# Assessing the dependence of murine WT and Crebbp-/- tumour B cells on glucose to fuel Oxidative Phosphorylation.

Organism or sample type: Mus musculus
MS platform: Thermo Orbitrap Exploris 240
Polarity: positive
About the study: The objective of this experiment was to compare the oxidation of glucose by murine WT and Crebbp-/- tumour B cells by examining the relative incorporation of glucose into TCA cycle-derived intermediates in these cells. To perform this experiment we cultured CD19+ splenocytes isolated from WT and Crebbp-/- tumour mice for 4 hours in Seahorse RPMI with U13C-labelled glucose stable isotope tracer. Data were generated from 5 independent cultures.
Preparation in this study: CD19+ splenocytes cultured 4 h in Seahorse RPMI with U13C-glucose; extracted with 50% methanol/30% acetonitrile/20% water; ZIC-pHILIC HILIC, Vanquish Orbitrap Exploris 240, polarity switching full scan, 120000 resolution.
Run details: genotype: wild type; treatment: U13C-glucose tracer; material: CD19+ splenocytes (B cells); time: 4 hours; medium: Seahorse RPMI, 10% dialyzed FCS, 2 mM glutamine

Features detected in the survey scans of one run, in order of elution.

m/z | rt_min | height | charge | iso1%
181.134 | 6.43 | 4.4e4 | - | -
175.123 | 6.45 | 7.3e5 | - | -
85.076 | 6.45 | 8.3e4 | - | -
392.052 | 6.45 | 5.4e4 | - | -
160.133 | 6.46 | 4.4e5 | - | -
122.097 | 6.46 | 4.4e5 | - | -
609.057 | 6.46 | 1.7e5 | - | -
147.092 | 6.48 | 5.3e5 | - | -
212.089 | 6.48 | 4.0e5 | - | -
79.230 | 6.48 | 3.3e5 | - | -
163.110 | 6.48 | 6.1e4 | - | -
878.068 | 6.48 | 5.6e4 | - | -
870.080 | 6.48 | 4.9e4 | - | -
79.674 | 6.49 | 1.8e5 | - | -
162.108 | 6.49 | 8.6e4 | - | -
102.091 | 6.49 | 7.6e4 | - | -
341.045 | 6.49 | 7.2e4 | - | -
715.564 | 6.49 | 4.2e4 | - | -
660.064 | 6.51 | 2.6e5 | - | -
146.118 | 6.51 | 2.1e5 | - | -
875.073 | 6.51 | 1.5e5 | 1 | 71
168.096 | 6.51 | 4.4e4 | - | -
606.560 | 6.51 | 4.2e4 | - | -
873.076 | 6.52 | 1.8e5 | - | -
98.071 | 6.52 | 1.3e5 | - | -
168.961 | 6.52 | 5.4e4 | - | -
212.075 | 6.52 | 4.8e4 | - | -
711.569 | 6.52 | 4.4e4 | - | -
446.054 | 6.54 | 7.1e5 | 1 | 33
551.062 | 6.54 | 3.1e5 | - | -
723.053 | 6.54 | 1.6e5 | - | -
103.039 | 6.54 | 1.2e5 | - | -
443.058 | 6.54 | 9.6e4 | - | -
337.051 | 6.54 | 9.4e4 | - | -
421.549 | 6.54 | 9.2e4 | 1 | 34
182.190 | 6.54 | 7.0e4 | - | -
553.558 | 6.54 | 6.7e4 | - | -
364.552 | 6.54 | 6.4e4 | - | -
711.109 | 6.54 | 5.5e4 | - | -
366.549 | 6.54 | 5.5e4 | - | -
474.553 | 6.54 | 5.5e4 | - | -
470.558 | 6.54 | 5.5e4 | - | -
819.074 | 6.54 | 4.3e4 | - | -
452.045 | 6.54 | 4.3e4 | - | -
444.057 | 6.55 | 5.2e5 | - | -
79.008 | 6.55 | 4.2e5 | - | -
79.452 | 6.55 | 3.8e5 | - | -
874.074 | 6.55 | 2.0e5 | - | -
419.552 | 6.55 | 1.9e5 | - | -
656.070 | 6.55 | 1.7e5 | - | -
420.551 | 6.55 | 1.3e5 | - | -
162.116 | 6.55 | 1.1e5 | - | -
118.123 | 6.55 | 8.0e4 | - | -
473.554 | 6.55 | 7.6e4 | - | -
549.065 | 6.55 | 6.2e4 | - | -
715.023 | 6.55 | 5.3e4 | - | -
715.099 | 6.55 | 5.2e4 | - | -
666.056 | 6.55 | 5.0e4 | - | -
552.559 | 6.55 | 5.0e4 | - | -
79.230 | 6.57 | 4.9e5 | - | -
553.059 | 6.57 | 4.9e5 | - | -
181.038 | 6.57 | 4.9e5 | - | -
124.087 | 6.57 | 4.5e5 | - | -
552.060 | 6.57 | 4.1e5 | - | -
445.055 | 6.57 | 3.1e5 | - | -
499.057 | 6.57 | 3.1e5 | 1 | 10
289.041 | 6.57 | 2.8e5 | - | -
391.053 | 6.57 | 2.5e5 | - | -
497.060 | 6.57 | 2.5e5 | - | -
79.674 | 6.57 | 2.4e5 | - | -
418.554 | 6.57 | 2.2e5 | - | -
78.786 | 6.57 | 2.0e5 | - | -
662.061 | 6.57 | 2.0e5 | - | -
344.041 | 6.57 | 1.9e5 | - | -
417.555 | 6.57 | 1.8e5 | - | -
339.048 | 6.57 | 1.7e5 | - | -
101.071 | 6.57 | 1.5e5 | - | -
503.051 | 6.57 | 1.3e5 | - | -
603.066 | 6.57 | 1.2e5 | - | -
389.057 | 6.57 | 1.1e5 | - | -
472.556 | 6.57 | 9.4e4 | - | -
230.047 | 6.57 | 9.2e4 | - | -
871.079 | 6.57 | 9.1e4 | - | -
79.896 | 6.57 | 9.1e4 | - | -
234.041 | 6.57 | 8.0e4 | - | -
183.035 | 6.57 | 6.8e4 | - | -
611.055 | 6.57 | 5.9e4 | - | -
313.546 | 6.57 | 5.1e4 | - | -
505.049 | 6.57 | 4.7e4 | - | -
133.079 | 6.57 | 4.5e4 | - | -
78.564 | 6.57 | 4.4e4 | - | -
213.016 | 6.57 | 4.2e4 | - | -
721.056 | 6.58 | 7.2e5 | 1 | 6
146.118 | 6.58 | 4.4e5 | 1 | 10
554.057 | 6.58 | 3.6e5 | - | -
605.063 | 6.58 | 3.2e5 | 1 | 62
393.051 | 6.58 | 2.7e5 | - | -
658.067 | 6.58 | 2.5e5 | - | -
442.060 | 6.58 | 1.9e5 | - | -
550.063 | 6.58 | 1.7e5 | - | -
872.077 | 6.58 | 1.6e5 | - | -
395.048 | 6.58 | 1.6e5 | - | -
556.054 | 6.58 | 1.5e5 | 1 | 54
232.044 | 6.58 | 1.4e5 | - | -
450.048 | 6.58 | 1.3e5 | - | -
664.058 | 6.58 | 1.2e5 | - | -
877.070 | 6.58 | 9.7e4 | - | -
312.547 | 6.58 | 9.6e4 | - | -
311.549 | 6.58 | 9.4e4 | - | -
416.556 | 6.58 | 8.8e4 | - | -
365.550 | 6.58 | 8.3e4 | - | -
495.063 | 6.58 | 7.7e4 | - | -
471.557 | 6.58 | 7.4e4 | - | -
291.038 | 6.58 | 6.8e4 | - | -
654.072 | 6.58 | 6.7e4 | - | -
715.105 | 6.58 | 6.7e4 | - | -
310.550 | 6.58 | 6.1e4 | - | -
610.056 | 6.58 | 5.7e4 | - | -
367.547 | 6.58 | 5.6e4 | - | -
713.567 | 6.58 | 4.4e4 | - | -
869.082 | 6.58 | 4.0e4 | - | -
175.123 | 6.60 | 7.1e5 | - | -
555.056 | 6.60 | 2.3e5 | - | -
604.065 | 6.60 | 1.3e5 | - | -
103.087 | 6.62 | 5.9e5 | - | -
87.055 | 6.62 | 7.0e4 | - | -
712.568 | 6.62 | 5.6e4 | - | -
380.149 | 6.63 | 1.0e5 | - | -
114.055 | 6.63 | 5.5e4 | - | -
101.060 | 6.63 | 4.7e4 | - | -
166.053 | 6.65 | 1.9e5 | - | -
156.984 | 6.65 | 1.5e5 | - | -
198.010 | 6.65 | 5.4e4 | - | -
229.122 | 6.66 | 9.0e4 | - | -
335.128 | 6.66 | 7.4e4 | - | -
158.981 | 6.66 | 5.9e4 | - | -
337.125 | 6.66 | 4.4e4 | - | -
183.996 | 6.66 | 4.1e4 | - | -
718.023 | 6.68 | 1.8e5 | - | -
716.026 | 6.68 | 1.4e5 | - | -
720.020 | 6.68 | 1.3e5 | - | -
722.017 | 6.68 | 9.7e4 | - | -
714.029 | 6.68 | 8.0e4 | - | -
345.003 | 6.68 | 6.6e4 | - | -
172.097 | 6.68 | 4.7e4 | - | -
271.227 | 6.68 | 4.5e4 | - | -
871.151 | 6.68 | 4.3e4 | - | -
223.169 | 6.68 | 4.1e4 | - | -
228.123 | 6.71 | 1.3e5 | - | -
294.033 | 6.71 | 1.1e5 | - | -
258.153 | 6.71 | 5.9e4 | - | -
212.115 | 6.71 | 5.4e4 | - | -
388.342 | 6.71 | 4.7e4 | - | -
225.185 | 6.71 | 4.3e4 | - | -
115.958 | 6.71 | 4.2e4 | - | -
365.592 | 6.71 | 4.1e4 | - | -
383.218 | 6.72 | 5.6e5 | - | -
292.036 | 6.72 | 2.8e5 | - | -
192.138 | 6.72 | 2.1e5 | - | -
333.169 | 6.72 | 2.0e5 | - | -
297.242 | 6.72 | 7.1e4 | - | -
323.175 | 6.72 | 5.9e4 | - | -
262.144 | 6.72 | 4.8e4 | - | -
267.195 | 6.72 | 4.6e4 | - | -
351.991 | 6.72 | 4.4e4 | - | -
253.216 | 6.72 | 4.1e4 | - | -
247.058 | 6.74 | 3.2e5 | - | -
313.176 | 6.74 | 2.7e5 | 1 | 19
204.123 | 6.74 | 1.3e5 | - | -
152.047 | 6.74 | 1.2e5 | - | -
391.284 | 6.74 | 9.8e4 | - | -
212.138 | 6.74 | 9.8e4 | - | -
246.134 | 6.74 | 9.0e4 | - | -
349.994 | 6.74 | 7.3e4 | - | -
212.110 | 6.74 | 7.2e4 | - | -
505.120 | 6.74 | 6.2e4 | - | -
327.045 | 6.74 | 5.8e4 | - | -
80.948 | 6.74 | 5.7e4 | - | -
480.128 | 6.74 | 5.4e4 | - | -
338.342 | 6.74 | 5.3e4 | - | -
308.010 | 6.74 | 4.5e4 | - | -
283.263 | 6.74 | 4.3e4 | - | -
149.023 | 6.75 | 5.5e4 | - | -
253.180 | 6.75 | 4.2e4 | - | -
343.978 | 6.75 | 4.2e4 | - | -
400.244 | 6.77 | 6.7e5 | - | -
269.040 | 6.77 | 7.5e4 | - | -
388.197 | 6.77 | 6.5e4 | - | -
425.188 | 6.77 | 3.9e4 | - | -
503.124 | 6.79 | 1.3e5 | - | -
239.164 | 6.79 | 4.0e4 | - | -
190.107 | 6.80 | 5.7e5 | - | -
342.202 | 6.80 | 7.8e4 | - | -
256.166 | 6.80 | 5.6e4 | - | -
497.107 | 6.80 | 5.0e4 | - | -
315.062 | 6.80 | 4.2e4 | - | -
627.116 | 6.82 | 8.1e4 | - | -
299.160 | 6.82 | 6.4e4 | - | -
243.134 | 6.82 | 5.0e4 | - | -
308.001 | 6.82 | 4.9e4 | - | -
